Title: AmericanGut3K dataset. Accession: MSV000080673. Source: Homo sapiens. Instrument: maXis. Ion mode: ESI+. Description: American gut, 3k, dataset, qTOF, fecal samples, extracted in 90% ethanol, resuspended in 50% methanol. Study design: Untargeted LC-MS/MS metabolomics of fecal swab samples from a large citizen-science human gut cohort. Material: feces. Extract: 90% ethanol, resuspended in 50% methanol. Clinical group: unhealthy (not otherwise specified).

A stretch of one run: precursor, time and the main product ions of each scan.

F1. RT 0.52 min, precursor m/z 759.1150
622.0287 (10000)
138.0901 (4053)
121.0640 (2551)
623.0347 (1295)
122.0676 (1013)
520.9120 (863)
490.7348 (732)
540.0088 (694)
603.0385 (694)
438.3246 (638)
584.0471 (619)
413.9667 (563)
413.9965 (563)
619.0161 (563)
607.1899 (544)
288.9425 (525)
406.0244 (488)
411.9646 (488)
581.9519 (469)
584.4839 (469)
739.9892 (432)
351.9685 (413)
567.0959 (413)
676.9981 (413)

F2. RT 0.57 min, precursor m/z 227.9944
142.0854 (10000)
186.9637 (5894)
227.9951 (5000)
154.9862 (3208)
222.9925 (3208)
83.0468 (2388)
84.9590 (2164)
124.0736 (2164)
209.9818 (2164)
109.0929 (1940)
181.9505 (1791)
163.9411 (1716)
217.0321 (1716)
176.9809 (1642)
204.0155 (1642)
128.9476 (1493)
153.9551 (1493)
204.9799 (1493)
97.1001 (1418)
204.9557 (1268)
90.9454 (1194)

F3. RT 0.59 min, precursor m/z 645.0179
645.0207 (10000)
284.0606 (4777)
433.0003 (4777)
435.4188 (3778)
493.0299 (3665)
515.7388 (3332)
640.5641 (3001)
544.3176 (2888)
236.9356 (2667)
410.9259 (2667)
622.0316 (2667)
421.9288 (2555)
489.9537 (2444)
603.7122 (2444)
257.2477 (2333)
383.7771 (2333)
488.3777 (2333)
579.8646 (2333)
619.8591 (2222)
372.9449 (2111)
416.0534 (2111)
540.0364 (2111)
636.7368 (1999)
323.9759 (1777)
442.9967 (1777)

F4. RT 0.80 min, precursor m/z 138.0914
138.0914 (10000)
96.8709 (1120)

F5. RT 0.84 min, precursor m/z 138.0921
138.0907 (10000)
123.0529 (1144)
96.1143 (762)
126.0302 (645)

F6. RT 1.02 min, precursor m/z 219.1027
144.0629 (10000)
217.1079 (7920)
193.0688 (3701)
172.0937 (3246)
219.1027 (3246)
128.9026 (2661)
168.9733 (2596)
190.0065 (2337)
167.0220 (2143)
162.0709 (1883)
134.9509 (1753)
168.9161 (1753)
195.0180 (1753)
98.0608 (1688)
145.0735 (1688)
194.9483 (1493)
201.0904 (1493)
214.9305 (1493)
127.9649 (1104)

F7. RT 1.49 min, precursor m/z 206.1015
188.0702 (10000)
146.0600 (2593)
144.0777 (1037)
114.9723 (1019)
189.0725 (870)
165.9537 (555)
182.9324 (537)
189.9637 (518)
186.9455 (482)
135.9695 (463)
142.9386 (426)
159.0895 (426)
148.9763 (407)

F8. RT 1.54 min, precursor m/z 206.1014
188.0704 (10000)
146.0585 (4172)
189.0731 (1284)
159.0928 (1231)
144.0817 (842)
170.0597 (673)
132.0794 (629)
118.0659 (620)
160.0756 (567)
142.0640 (531)
143.0706 (487)

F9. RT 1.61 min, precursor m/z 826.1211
622.0301 (10000)
205.0979 (2878)
188.0730 (2004)
477.9775 (1462)
623.0410 (1250)
206.0960 (944)
708.4180 (873)
434.7874 (849)
392.8837 (802)
672.7156 (778)
159.0960 (684)
210.9219 (684)
274.9287 (660)
453.7771 (660)
267.9428 (637)
508.9254 (637)
540.0018 (613)
622.0847 (590)
735.7939 (566)
415.9701 (543)
266.9268 (472)
583.0108 (472)
434.8694 (448)
478.9442 (448)
482.7296 (448)
553.8403 (448)
622.3777 (448)
206.8224 (424)
245.9456 (424)
253.0458 (424)
669.6861 (424)
762.6599 (424)
733.8094 (401)
763.1369 (401)

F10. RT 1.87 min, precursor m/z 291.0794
289.0867 (10000)
291.0795 (8945)
205.0109 (1473)
233.0802 (1263)
207.0573 (1158)
219.0434 (1132)
133.0176 (1105)
221.0707 (1000)
253.0947 (947)
251.0805 (921)
136.0796 (895)
225.0355 (869)
177.0444 (816)
247.0670 (763)
248.9521 (763)
239.0887 (737)
288.9653 (737)
266.1016 (710)
155.0491 (684)
195.0419 (684)
170.0067 (658)
193.0120 (658)
201.1818 (658)
203.0528 (632)
231.0683 (605)
246.9596 (579)
173.9966 (526)
249.0455 (526)
289.0183 (526)
228.1971 (474)
265.0994 (474)
179.0584 (447)
239.0203 (447)
266.9211 (421)

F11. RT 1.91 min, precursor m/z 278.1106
276.1124 (10000)
203.9307 (952)
139.0500 (840)
268.9124 (812)
236.9380 (784)
239.0101 (784)
275.0995 (784)
205.0661 (756)
223.8433 (756)
148.9870 (728)
198.9549 (700)
218.1123 (700)
202.0797 (672)
225.0611 (672)
254.9547 (672)
275.1851 (588)
84.9580 (560)
207.0559 (560)
242.8972 (560)
260.0919 (532)
237.9250 (504)
196.9205 (448)

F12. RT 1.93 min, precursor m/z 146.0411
146.0401 (10000)
126.0460 (4631)
134.0281 (3960)
122.0176 (2617)
135.0498 (2214)
122.0432 (2147)
128.0797 (2147)
113.0350 (2080)
132.9682 (2013)
141.0339 (1879)
133.0153 (1812)

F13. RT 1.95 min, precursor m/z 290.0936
290.0925 (10000)
231.0878 (5686)
177.0388 (1874)
233.0882 (1874)
107.0831 (1812)
232.0479 (1687)
220.8575 (1499)
225.0680 (1437)
107.0463 (1375)
240.0842 (1312)
240.9505 (1312)
133.0169 (1250)
137.9599 (1250)
283.9027 (1187)
288.1479 (1187)
243.1228 (1125)
211.0381 (1062)
245.0125 (1000)

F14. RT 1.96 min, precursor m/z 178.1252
178.1233 (10000)
119.0485 (2106)
91.0526 (1100)
149.0133 (885)
176.0145 (742)
135.9408 (694)
159.0115 (670)
166.9443 (646)
150.0180 (622)
132.0033 (574)
149.9968 (574)
154.0771 (550)
127.9774 (526)
130.0647 (454)
120.0508 (431)
167.0227 (431)

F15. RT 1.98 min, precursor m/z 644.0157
644.0108 (10000)
640.9894 (1122)
311.9583 (1021)
453.0911 (944)
580.8074 (944)
602.0208 (893)
603.0579 (867)
516.0191 (842)
220.9406 (714)
274.9107 (688)
573.5258 (688)
414.9698 (663)
473.9427 (638)
596.7660 (638)
419.9807 (510)
328.8879 (485)
555.6850 (459)
296.9218 (434)
306.9495 (434)
351.9628 (434)
423.5169 (434)
545.6437 (434)
536.9306 (408)

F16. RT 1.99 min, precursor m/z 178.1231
178.1248 (10000)
119.0484 (2642)
129.0495 (1136)
149.0027 (617)
120.0542 (469)

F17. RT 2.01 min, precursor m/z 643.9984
641.5016 (10000)
602.0211 (6468)
641.0084 (5734)
238.0964 (5440)
515.6816 (4706)
180.0231 (4411)
587.8824 (4411)
640.4207 (4411)
434.8602 (4263)
640.9638 (4117)
434.9260 (3823)
326.0344 (3674)
359.9282 (3528)
586.9254 (3234)
83.0214 (3087)
458.9521 (2940)
580.9884 (2940)
126.0528 (2793)
543.9612 (2647)
641.1821 (2647)
474.3684 (2500)
621.1738 (2353)

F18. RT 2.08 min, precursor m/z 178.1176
167.0395 (10000)
148.9803 (8936)
138.9761 (7659)
130.9875 (7023)
146.9648 (7023)
146.0568 (6809)
119.0456 (6387)
122.0173 (5535)
98.9703 (5321)
128.9556 (4257)

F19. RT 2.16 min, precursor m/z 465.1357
465.1356 (10000)
195.0616 (1375)
463.1240 (1094)
253.0505 (992)
298.3290 (992)
140.9716 (687)
239.1455 (687)
284.9760 (687)
405.2124 (687)
98.9752 (662)
284.1671 (636)
316.8856 (636)
364.8244 (636)
389.8915 (611)
428.8117 (611)
385.2219 (585)
358.2206 (560)
441.2282 (560)
227.2054 (534)
287.0533 (534)
402.3822 (534)
198.9995 (483)
199.0993 (458)
253.1778 (458)
310.1306 (458)
288.1248 (432)
333.9447 (432)

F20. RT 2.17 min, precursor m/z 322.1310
320.1405 (10000)
322.1318 (6556)
265.0806 (1756)
150.0549 (1326)
87.0929 (1290)
219.0873 (1290)
277.0974 (1147)
174.0612 (1075)
265.0223 (1039)
89.0563 (1004)
125.0602 (1004)
133.0388 (967)
158.0281 (967)
251.0904 (967)
292.1040 (967)
172.0595 (931)
282.9723 (931)
185.1302 (860)
262.1353 (860)
176.9463 (824)
289.9897 (824)
160.8657 (753)
211.0495 (753)
216.0906 (753)
205.0288 (717)
293.8890 (681)
144.0583 (609)
147.0465 (609)
298.9031 (609)

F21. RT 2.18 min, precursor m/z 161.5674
139.0518 (10000)
148.0583 (6899)
126.0434 (6734)
145.0201 (1848)
127.0456 (1815)
114.9660 (1221)
113.0365 (1155)
147.0459 (924)
141.0025 (891)
100.9873 (858)
141.0245 (726)
119.0018 (693)

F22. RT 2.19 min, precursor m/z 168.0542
168.0542 (10000)
84.9581 (2476)
143.9955 (1238)
146.0423 (1019)
128.0414 (947)
148.0576 (874)
126.0448 (777)
102.9690 (728)
116.9655 (728)
125.9848 (704)
149.0075 (656)
135.0413 (583)
145.0009 (583)
162.0038 (510)
127.9774 (461)
79.9389 (413)
123.1163 (413)
120.9756 (388)

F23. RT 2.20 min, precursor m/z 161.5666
148.0576 (10000)
126.0444 (6267)
139.0551 (5967)
145.0204 (2371)
113.0359 (1580)
139.1724 (1008)
104.0324 (954)
141.0445 (899)
127.0476 (845)
135.0497 (817)
140.0537 (763)
122.0422 (736)
77.0043 (708)
160.0244 (490)
160.0628 (490)
128.0096 (463)

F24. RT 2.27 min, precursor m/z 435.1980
435.1969 (10000)
349.1917 (1388)
423.1164 (1364)
153.0307 (1220)
89.0599 (1196)
307.9064 (814)
333.0937 (814)
336.8702 (742)
101.0443 (694)
302.2444 (694)
285.1792 (670)
336.0544 (646)
391.0074 (622)
269.9659 (598)
349.1553 (598)
418.2088 (598)
125.0020 (574)
158.0936 (550)
277.1349 (550)
346.8220 (550)
163.0190 (526)
305.8377 (526)
360.0992 (526)
383.0846 (526)
225.0627 (502)
235.1331 (479)
372.0831 (454)
295.0906 (431)
337.1933 (431)
154.0312 (407)
411.9652 (407)
236.0695 (383)
237.1020 (383)
323.1406 (383)
386.2237 (383)
389.7621 (383)

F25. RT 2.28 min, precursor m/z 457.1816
457.1838 (10000)
411.1425 (2500)
455.0598 (869)
332.7628 (826)
331.1683 (784)
423.3829 (720)
83.0835 (699)
371.0263 (699)
376.1667 (635)
324.0843 (593)
253.0749 (572)
309.2065 (572)
416.9951 (551)
419.4076 (551)
413.2619 (508)
417.2166 (487)
431.0547 (487)
291.0585 (466)
305.1647 (466)
349.0027 (466)
368.1140 (466)
387.1004 (445)
388.8117 (445)
411.2671 (445)
338.8275 (424)
455.1428 (424)
440.2567 (403)
317.8239 (360)
394.2382 (360)

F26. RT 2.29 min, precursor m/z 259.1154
259.1172 (10000)
237.1292 (800)
228.9120 (645)
187.0159 (533)
198.9801 (489)
240.1042 (444)
221.9866 (422)

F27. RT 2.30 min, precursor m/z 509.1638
509.1675 (10000)
312.0088 (998)
89.0607 (961)
243.1036 (832)
264.8174 (703)
197.0685 (665)
342.1012 (629)
252.0416 (610)
145.0508 (591)
331.1600 (591)
257.0468 (555)
327.2068 (555)
396.2058 (555)
349.1925 (536)
239.0876 (518)
507.1008 (481)
174.0232 (462)
329.2019 (462)
428.1746 (462)
475.5209 (462)
357.2183 (444)
103.0373 (425)
174.1531 (425)
334.3936 (425)
152.0400 (407)
300.1136 (407)
241.1016 (388)
447.2892 (388)
228.9525 (370)
265.1076 (370)
506.4532 (370)
429.1721 (351)
441.1992 (296)
507.2181 (296)

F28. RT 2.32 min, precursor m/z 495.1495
495.1459 (10000)
493.1701 (1650)
474.0783 (1172)
356.0415 (909)
251.9109 (789)
492.2289 (789)
478.8289 (765)
253.1383 (670)
493.2154 (622)
232.8764 (598)
217.0640 (574)
257.0801 (574)
309.1276 (574)
390.1055 (550)
195.0604 (526)
435.2571 (526)
228.9062 (502)
315.2710 (502)
480.7892 (502)
385.9485 (479)
388.9540 (479)
467.9543 (479)
451.1032 (454)
235.0832 (431)
421.1059 (431)
450.9085 (431)
326.0167 (407)
477.2515 (407)
217.1200 (383)
374.1622 (383)
376.2072 (383)

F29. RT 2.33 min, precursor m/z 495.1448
495.1465 (10000)
375.1992 (1548)
133.1107 (1193)
155.0800 (1015)
416.2843 (914)
485.7743 (914)
493.1535 (812)
415.1972 (762)
493.2356 (762)
408.6569 (736)
476.1929 (736)
479.2018 (736)
289.9547 (710)
311.1148 (710)
368.9970 (660)
269.0326 (635)
423.9849 (635)
493.1996 (635)
259.9626 (609)
432.0825 (609)
215.0746 (584)
311.0540 (584)
450.8690 (584)
239.0879 (558)
331.1860 (558)
439.6654 (558)
170.9266 (533)
243.1189 (533)
452.0743 (533)
310.9378 (508)
344.1591 (508)
357.9952 (508)
379.0445 (482)
477.2246 (482)
493.1175 (457)
149.1007 (432)

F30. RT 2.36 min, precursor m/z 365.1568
363.1627 (10000)
365.1584 (7778)
305.1580 (1116)
